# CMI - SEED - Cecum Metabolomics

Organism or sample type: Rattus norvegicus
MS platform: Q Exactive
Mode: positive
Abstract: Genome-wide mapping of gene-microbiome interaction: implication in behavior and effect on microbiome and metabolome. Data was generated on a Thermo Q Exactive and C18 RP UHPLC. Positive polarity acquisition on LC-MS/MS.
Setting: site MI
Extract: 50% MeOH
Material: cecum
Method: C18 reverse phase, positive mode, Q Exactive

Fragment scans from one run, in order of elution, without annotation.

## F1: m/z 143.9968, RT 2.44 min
60.9582/21
62.9295/125
78.9973/54
84.9598/999
97.0075/190
102.0132/31
102.9704/146
103.9553/94
120.0236/608
120.9808/27
121.9661/678
122.0191/866

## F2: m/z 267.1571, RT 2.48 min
199.2567/46
248.9068/54
267.1569/999

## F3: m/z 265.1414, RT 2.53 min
88.0617/62
119.0537/61
121.0279/67
204.1393/76
265.1406/999

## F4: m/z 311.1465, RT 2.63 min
84.0811/78
135.1492/63
311.1463/999

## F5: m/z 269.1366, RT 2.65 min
83.0615/38
110.0712/145
124.9542/36
184.8740/39
269.1353/999

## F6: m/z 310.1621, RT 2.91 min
55.0547/75
139.0504/94
310.1640/999

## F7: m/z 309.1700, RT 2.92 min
308.2226/90
309.1302/352
309.1682/999
309.2205/88

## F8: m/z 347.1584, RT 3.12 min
157.1018/52
204.0623/444
252.1309/49
265.1973/55
290.3311/52
329.1109/74
329.2111/78
347.1593/999

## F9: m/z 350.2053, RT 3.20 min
51.0670/33
68.9663/33
200.0838/37
332.1953/231
350.2023/999

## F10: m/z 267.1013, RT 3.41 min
50.9513/45
107.0492/298
120.0391/40
145.0645/55
157.0610/60
159.9016/40
173.0589/46
203.0009/51
207.0804/66
220.8254/45
221.0958/251
225.0905/344
249.0902/451
267.0995/999

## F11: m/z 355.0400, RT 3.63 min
59.0362/30
239.1184/216
340.1770/37
355.0444/999

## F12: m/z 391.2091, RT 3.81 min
54.0205/27
86.0601/44
104.0706/311
204.1592/35
391.2083/999

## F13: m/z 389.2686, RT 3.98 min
79.0547/73
81.0701/107
95.0854/324
97.8687/62
105.0699/103
107.0854/113
119.0856/127
133.1014/159
135.1162/108
143.0851/114
145.1013/263
147.1165/123
157.1013/269
159.1171/323
161.1329/123
171.1171/71
173.1324/124
183.1161/89
185.1329/123
197.1312/140
199.1492/162
211.1474/140
213.1625/91
317.2283/107
335.2368/297
353.2483/999
354.2493/101
371.2595/824
389.2735/598

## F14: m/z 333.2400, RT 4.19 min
71.8837/37
81.0698/40
93.0699/40
95.0859/80
107.0857/85
119.0850/44
121.1014/56
133.1009/40
135.1167/63
147.1164/60
149.1329/66
178.8637/41
208.1209/45
279.2095/83
297.2193/145
315.2316/45
333.2423/999

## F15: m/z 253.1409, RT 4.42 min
111.1353/28
117.0230/28
159.9586/31
194.1883/29
201.9033/28
229.2444/28
253.1405/999

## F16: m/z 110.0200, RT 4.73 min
67.0545/108
77.9988/67
81.0699/37
87.0041/999
88.0043/42
96.0094/83

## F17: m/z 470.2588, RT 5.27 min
80.9479/45
81.0700/48
221.1528/47
246.8096/41
328.0594/45
429.2305/102
441.2764/43
447.2418/999
448.2466/72

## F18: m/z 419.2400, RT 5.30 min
56.0765/36
167.0385/42
213.8105/54
250.7952/55
271.9834/42
292.8532/37
419.2412/999

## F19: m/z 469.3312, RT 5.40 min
55.0548/99
81.0702/340
93.0698/82
95.0857/999
105.0698/381
107.0853/473
109.1011/613
119.0858/561
121.1014/572
123.1169/390
133.1014/474
135.1171/494
145.1010/111
147.1171/655
149.1328/403
159.1171/403
161.1325/728
163.1487/126
173.1325/621
175.1480/310
177.1638/81
185.1326/133
187.1480/687
189.1638/332
191.1794/890
201.1636/80
203.1799/890
204.1832/110
205.1572/87
205.1949/130
217.1949/450
219.1384/299
231.1380/84
233.1541/504
355.2623/284
447.2422/226

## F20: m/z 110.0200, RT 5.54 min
67.0547/37
69.0449/24
72.9374/35
77.9990/128
87.0041/999
88.0045/28
90.9478/21
96.0093/116

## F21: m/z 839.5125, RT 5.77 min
50.9358/24
409.1811/144
410.1990/30
411.1978/999
412.2032/204
427.1943/39
429.2084/737
430.2130/120
447.2232/42
519.4763/32
533.4458/33
557.9292/32

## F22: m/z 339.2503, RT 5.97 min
81.9162/18
85.9444/21
95.0853/25
147.1161/28
241.1949/22
265.1941/24
321.2573/340
339.2477/999

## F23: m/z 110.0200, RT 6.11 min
67.0544/59
69.0450/31
72.9374/32
77.9989/113
86.0063/27
87.0041/999
88.0045/22
90.9478/24
96.0092/95
97.0094/25

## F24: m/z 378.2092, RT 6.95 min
292.7019/51
295.8862/42
335.1667/418
336.1750/53
337.1818/999
338.1854/91
355.1930/485

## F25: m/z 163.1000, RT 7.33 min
72.9374/260
90.9476/41
100.0242/64
113.9637/867
122.0714/48
131.9745/295
140.9725/46
155.1667/25
163.0977/999

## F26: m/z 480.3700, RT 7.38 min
292.2246/386
337.8665/84
349.1070/77
457.2732/77
480.3654/999

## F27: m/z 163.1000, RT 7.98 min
71.9294/22
72.9374/226
81.1073/19
90.9474/36
100.0240/21
105.0335/41
107.0850/33
113.9637/681
121.0756/33
121.1011/22
121.9566/21
122.0711/126
123.0793/31
131.9742/309
133.9531/23
140.9730/25
146.0711/24
147.0914/33
163.0978/999

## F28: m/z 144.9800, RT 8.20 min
62.9295/198
103.9556/142
121.9661/999
144.9822/48

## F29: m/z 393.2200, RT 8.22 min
183.8498/27
223.8685/28
307.1365/158
309.1515/258
311.1660/215
325.1441/33
327.1602/105
329.1772/999
330.1811/130
347.1884/356
348.1937/34

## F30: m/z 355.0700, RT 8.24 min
61.0109/54
71.0859/44
73.0471/375
75.0265/92
77.0059/27
79.0213/156
91.0574/999
93.0366/149
95.0158/217
114.0731/36
117.0732/164
121.0672/27
131.0885/127
135.0844/32
228.2145/29
268.9800/53
285.0096/500
286.0097/37
311.3384/25
313.2922/91
331.3026/95
332.3037/33
355.0697/353

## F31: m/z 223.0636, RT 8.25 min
72.9375/531
156.9700/629
164.0838/718
223.0654/999

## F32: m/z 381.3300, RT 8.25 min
54.9728/61
129.0480/132
145.0429/298
158.1212/56
168.1097/57
197.9752/62
218.0900/58
317.3656/75
361.3353/80
363.3185/96
381.3295/999

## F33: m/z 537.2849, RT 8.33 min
57.0812/53
97.9302/68
149.1798/69
232.0087/76
251.7266/82
281.2956/291
282.2784/999
299.3048/112
467.4366/80
537.2863/637

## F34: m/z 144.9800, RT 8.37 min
62.9294/192
103.9556/131
121.9661/999
144.9822/44

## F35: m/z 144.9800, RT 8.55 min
62.9294/194
103.9555/138
121.9661/999
144.9821/45

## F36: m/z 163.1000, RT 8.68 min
71.9294/27
72.9374/196
90.9476/103
95.0603/15
105.0332/26
113.9637/725
121.0761/17
121.9569/16
122.0711/71
123.0789/28
123.0915/22
131.9744/223
136.0862/15
147.0909/19
154.9896/21
163.0976/999

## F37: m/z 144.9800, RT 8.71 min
62.9294/191
103.9556/126
121.9661/999
144.9821/46

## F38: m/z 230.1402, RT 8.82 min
55.0159/60
72.0426/58
75.8999/60
107.9224/62
148.0864/153
165.9661/73
189.1130/106
230.1418/999

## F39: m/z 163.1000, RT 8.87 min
55.9348/15
71.9293/14
72.9373/180
82.0290/16
82.0652/14
89.9403/17
90.9477/83
105.0335/24
113.9636/635
115.9428/15
121.0758/18
122.0713/98
123.0553/16
123.0794/37
131.9743/221
136.0858/17
140.9727/18
146.0716/14
147.0914/23
163.0977/999

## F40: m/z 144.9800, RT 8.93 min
62.9295/180
103.9555/121
120.9649/21
121.9661/999
144.9820/40
